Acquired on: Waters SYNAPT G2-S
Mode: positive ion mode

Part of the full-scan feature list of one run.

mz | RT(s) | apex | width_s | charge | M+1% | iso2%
167.917 | 18 | 1.4e3 | 31 | - | - | -
140.960 | 23 | 7.9e2 | 28 | - | - | -
208.944 | 31 | 1.1e3 | 31 | - | - | -
192.948 | 31 | 9.8e2 | 31 | - | - | -
309.935 | 31 | 5.8e2 | 20 | - | - | -
141.959 | 34 | 1.2e3 | 12 | - | - | -
130.086 | 38 | 3.9e3 | 41 | - | - | -
270.914 | 43 | 6.7e3 | 29 | - | - | -
110.072 | 43 | 6.7e3 | 24 | - | - | -
143.032 | 43 | 6.2e3 | 14 | - | - | -
156.077 | 43 | 4.2e3 | 21 | - | - | -
164.930 | 43 | 3.2e3 | 41 | - | - | -
189.160 | 43 | 1.6e3 | 22 | - | - | -
102.092 | 46 | 4.7e3 | 21 | - | - | -
362.013 | 46 | 3.9e3 | 25 | - | - | -
527.067 | 46 | 1.3e3 | 21 | - | - | -
402.019 | 51 | 4.5e3 | 41 | - | - | -
120.102 | 51 | 4.0e3 | 14 | - | - | -
158.043 | 51 | 2.3e3 | 38 | - | - | -
145.050 | 51 | 1.8e3 | 34 | - | - | -
250.093 | 60 | 7.2e3 | 21 | - | - | -
203.150 | 60 | 6.8e3 | 16 | - | - | -
100.076 | 60 | 5.8e3 | 24 | - | - | -
346.041 | 60 | 5.2e3 | 29 | - | - | -
527.156 | 60 | 3.5e3 | 21 | - | - | -
239.113 | 60 | 3.3e3 | 17 | - | - | -
298.186 | 60 | 3.2e3 | 17 | - | - | -
489.113 | 60 | 2.7e3 | 21 | - | - | -
216.123 | 60 | 1.7e3 | 29 | - | - | -
368.022 | 60 | 1.6e3 | 29 | - | - | -
233.149 | 60 | 1.6e3 | 26 | - | - | -
129.102 | 60 | 1.3e3 | 38 | - | - | -
116.071 | 60 | 1.2e3 | 46 | - | - | -
252.053 | 60 | 1.0e3 | 25 | - | - | -
102.055 | 60 | 8.8e2 | 34 | - | - | -
313.083 | 60 | 7.2e2 | 41 | - | - | -
310.054 | 60 | 7.0e2 | 34 | - | - | -
252.077 | 64 | 7.6e3 | 21 | - | - | -
495.122 | 64 | 6.0e3 | 21 | - | - | -
127.033 | 64 | 5.9e3 | 17 | - | - | -
479.149 | 64 | 4.6e3 | 24 | - | - | -
262.128 | 64 | 4.0e3 | 38 | - | - | -
651.111 | 64 | 3.6e3 | 21 | - | - | -
294.598 | 64 | 3.1e3 | 20 | 2 | 32 | -
330.075 | 64 | 2.5e3 | 20 | - | - | -
213.123 | 64 | 2.2e3 | 24 | - | - | -
376.116 | 64 | 2.0e3 | 21 | - | - | -
167.093 | 64 | 1.8e3 | 21 | - | - | -
270.064 | 64 | 1.6e3 | 29 | - | - | -
156.150 | 64 | 1.4e3 | 16 | - | - | -
148.061 | 64 | 1.4e3 | 24 | - | - | -
302.120 | 64 | 1.4e3 | 33 | - | - | -
157.097 | 64 | 1.3e3 | 33 | - | - | -
277.102 | 64 | 1.2e3 | 32 | - | - | -
408.007 | 67 | 7.5e3 | 20 | - | - | -
217.068 | 67 | 6.1e3 | 16 | - | - | -
347.024 | 67 | 4.8e3 | 16 | - | - | -
183.113 | 67 | 3.1e3 | 16 | - | - | -
195.113 | 67 | 3.1e3 | 16 | - | - | -
176.128 | 67 | 2.9e3 | 24 | - | - | -
186.087 | 67 | 2.8e3 | 24 | - | - | -
234.997 | 67 | 2.2e3 | 38 | - | - | -
200.122 | 67 | 2.0e3 | 16 | - | - | -
308.091 | 67 | 1.9e3 | 20 | - | - | -
165.102 | 67 | 1.9e3 | 25 | - | - | -
133.032 | 67 | 1.9e3 | 17 | - | - | -
296.084 | 67 | 1.5e3 | 43 | - | - | -
408.984 | 67 | 1.3e3 | 29 | - | - | -
582.058 | 67 | 1.2e3 | 29 | - | - | -
424.003 | 67 | 1.2e3 | 29 | - | - | -
141.048 | 67 | 1.2e3 | 29 | - | - | -
136.931 | 67 | 1.1e3 | 36 | - | - | -
266.074 | 67 | 1.1e3 | 21 | - | - | -
216.098 | 67 | 1.1e3 | 16 | - | - | -
511.992 | 67 | 1.0e3 | 17 | - | - | -
193.930 | 67 | 9.6e2 | 24 | - | - | -
135.003 | 67 | 9.0e2 | 17 | - | - | -
664.061 | 67 | 8.7e2 | 25 | - | - | -
584.075 | 67 | 8.5e2 | 24 | - | - | -
174.039 | 67 | 8.3e2 | 20 | - | - | -
386.046 | 72 | 5.9e3 | 29 | - | - | -
216.171 | 72 | 5.8e3 | 13 | - | - | -
126.067 | 72 | 4.0e3 | 13 | - | - | -
364.064 | 72 | 3.0e3 | 43 | - | - | -
406.120 | 72 | 2.6e3 | 22 | - | - | -
230.186 | 72 | 2.5e3 | 16 | - | - | -
169.036 | 72 | 2.5e3 | 33 | - | - | -
573.117 | 72 | 2.4e3 | 22 | - | - | -
642.076 | 72 | 2.1e3 | 29 | - | - | -
211.068 | 72 | 2.1e3 | 29 | - | - | -
717.109 | 72 | 1.8e3 | 29 | - | - | -
401.988 | 72 | 1.7e3 | 20 | - | - | -
393.033 | 72 | 1.7e3 | 33 | - | - | -
144.982 | 72 | 1.7e3 | 24 | - | - | -
498.959 | 72 | 1.0e3 | 25 | - | - | -
146.062 | 72 | 1.0e3 | 20 | - | - | -
190.118 | 72 | 8.1e2 | 17 | - | - | -
275.160 | 72 | 7.0e2 | 17 | - | - | -
404.174 | 76 | 8.4e3 | 17 | - | - | -
557.143 | 76 | 7.6e3 | 25 | 1 | 28 | -
200.966 | 76 | 5.6e3 | 17 | - | - | -
360.185 | 76 | 4.1e3 | 12 | - | - | -
181.010 | 76 | 4.1e3 | 25 | - | - | -
335.005 | 76 | 3.7e3 | 12 | - | - | -
103.956 | 76 | 3.3e3 | 24 | - | - | -
362.131 | 76 | 3.1e3 | 22 | - | - | -
268.085 | 76 | 2.5e3 | 25 | - | - | -
491.171 | 76 | 2.0e3 | 17 | - | - | -
191.972 | 76 | 1.9e3 | 17 | - | - | -
180.099 | 76 | 1.7e3 | 17 | - | - | -
524.054 | 76 | 1.7e3 | 41 | - | - | -
105.954 | 76 | 1.6e3 | 20 | - | - | -
408.027 | 76 | 1.6e3 | 25 | - | - | -
174.992 | 76 | 1.2e3 | 22 | - | - | -
602.089 | 76 | 1.0e3 | 24 | - | - | -
288.941 | 76 | 7.9e2 | 22 | - | - | -
393.094 | 80 | 5.9e3 | 20 | - | - | -
123.044 | 80 | 5.7e3 | 24 | - | - | -
371.034 | 80 | 2.1e3 | 25 | - | - | -
560.077 | 80 | 1.8e3 | 32 | - | - | -
120.019 | 80 | 1.4e3 | 17 | - | - | -
272.968 | 80 | 1.1e3 | 17 | - | - | -
208.976 | 80 | 1.1e3 | 24 | - | - | -
620.094 | 80 | 1.0e3 | 20 | - | - | -
393.016 | 80 | 9.9e2 | 22 | - | - | -
470.045 | 80 | 9.6e2 | 29 | - | - | -
119.049 | 84 | 8.2e3 | 29 | 1 | 10 | -
179.067 | 84 | 7.3e3 | 24 | - | - | -
165.055 | 84 | 5.3e3 | 24 | 1 | 14 | -
147.044 | 84 | 5.0e3 | 24 | - | - | -
406.142 | 84 | 2.8e3 | 20 | - | - | -
450.016 | 84 | 2.6e3 | 32 | - | - | -
182.081 | 84 | 2.5e3 | 24 | - | - | -
118.065 | 84 | 2.4e3 | 20 | - | - | -
131.050 | 84 | 2.0e3 | 20 | - | - | -
149.060 | 84 | 1.9e3 | 20 | - | - | -
328.056 | 84 | 1.7e3 | 24 | - | - | -
428.127 | 84 | 1.4e3 | 25 | - | - | -
220.998 | 84 | 1.4e3 | 20 | - | - | -
121.065 | 84 | 1.3e3 | 20 | - | - | -
201.049 | 84 | 1.3e3 | 20 | - | - | -
611.030 | 84 | 1.3e3 | 42 | - | - | -
191.003 | 84 | 8.2e2 | 20 | - | - | -
481.953 | 84 | 8.1e2 | 24 | - | - | -
480.946 | 84 | 6.0e2 | 20 | - | - | -
210.050 | 89 | 8.5e3 | 25 | 1 | 12 | -
428.035 | 89 | 5.0e3 | 54 | 1 | 23 | -
353.111 | 89 | 3.4e3 | 29 | - | - | -
175.007 | 89 | 3.0e3 | 20 | - | - | -
273.107 | 89 | 2.6e3 | 20 | - | - | -
744.077 | 89 | 2.2e3 | 20 | - | - | -
188.068 | 89 | 1.9e3 | 20 | - | - | -
292.117 | 89 | 1.7e3 | 46 | - | - | -
227.102 | 89 | 1.7e3 | 20 | - | - | -
646.034 | 89 | 1.6e3 | 75 | - | - | -
226.023 | 89 | 1.3e3 | 20 | - | - | -
267.095 | 89 | 1.2e3 | 20 | - | - | -
107.050 | 89 | 1.1e3 | 20 | - | - | -
207.967 | 89 | 9.7e2 | 16 | - | - | -
295.089 | 89 | 8.2e2 | 20 | - | - | -
169.096 | 89 | 7.7e2 | 46 | - | - | -
334.096 | 92 | 8.5e3 | 20 | - | - | -
310.128 | 92 | 7.5e3 | 46 | 1 | 19 | -
556.135 | 92 | 4.7e3 | 29 | - | - | -
226.044 | 92 | 2.5e3 | 29 | - | - | -
102.092 | 92 | 2.4e3 | 12 | - | - | -
294.102 | 92 | 2.3e3 | 25 | - | - | -
233.113 | 92 | 1.9e3 | 21 | - | - | -
183.074 | 92 | 1.9e3 | 20 | - | - | -
197.092 | 92 | 1.6e3 | 20 | - | - | -
287.134 | 92 | 1.3e3 | 29 | - | - | -
366.035 | 92 | 1.2e3 | 16 | - | - | -
660.998 | 92 | 1.0e3 | 29 | - | - | -
379.119 | 92 | 9.4e2 | 25 | - | - | -
506.014 | 92 | 7.8e2 | 17 | - | - | -
170.081 | 92 | 7.5e2 | 17 | - | - | -
405.206 | 92 | 7.1e2 | 25 | - | - | -
264.123 | 92 | 6.2e2 | 29 | - | - | -
295.058 | 96 | 8.5e3 | 29 | 1 | 15 | -
652.050 | 96 | 6.4e3 | 29 | 1 | 21 | -
462.054 | 96 | 5.0e3 | 25 | 1 | 15 | -
542.060 | 96 | 4.7e3 | 21 | - | - | -
630.067 | 96 | 4.1e3 | 33 | 1 | 20 | -
176.066 | 96 | 4.0e3 | 20 | - | - | -
611.021 | 96 | 3.5e3 | 25 | - | - | -
564.047 | 96 | 3.5e3 | 37 | - | - | -
468.064 | 96 | 3.2e3 | 24 | - | - | -
578.117 | 96 | 3.2e3 | 29 | - | - | -
277.048 | 96 | 3.0e3 | 29 | - | - | -
350.119 | 96 | 2.8e3 | 34 | - | - | -
212.053 | 96 | 2.6e3 | 20 | - | - | -
674.031 | 96 | 2.4e3 | 24 | - | - | -
668.022 | 96 | 2.3e3 | 29 | - | - | -
442.963 | 96 | 1.9e3 | 42 | - | - | -
380.998 | 96 | 1.8e3 | 12 | - | - | -
686.095 | 96 | 1.7e3 | 29 | - | - | -
305.013 | 96 | 1.7e3 | 21 | - | - | -
427.093 | 96 | 1.6e3 | 32 | - | - | -
255.095 | 96 | 1.6e3 | 16 | - | - | -
227.047 | 96 | 1.4e3 | 45 | - | - | -
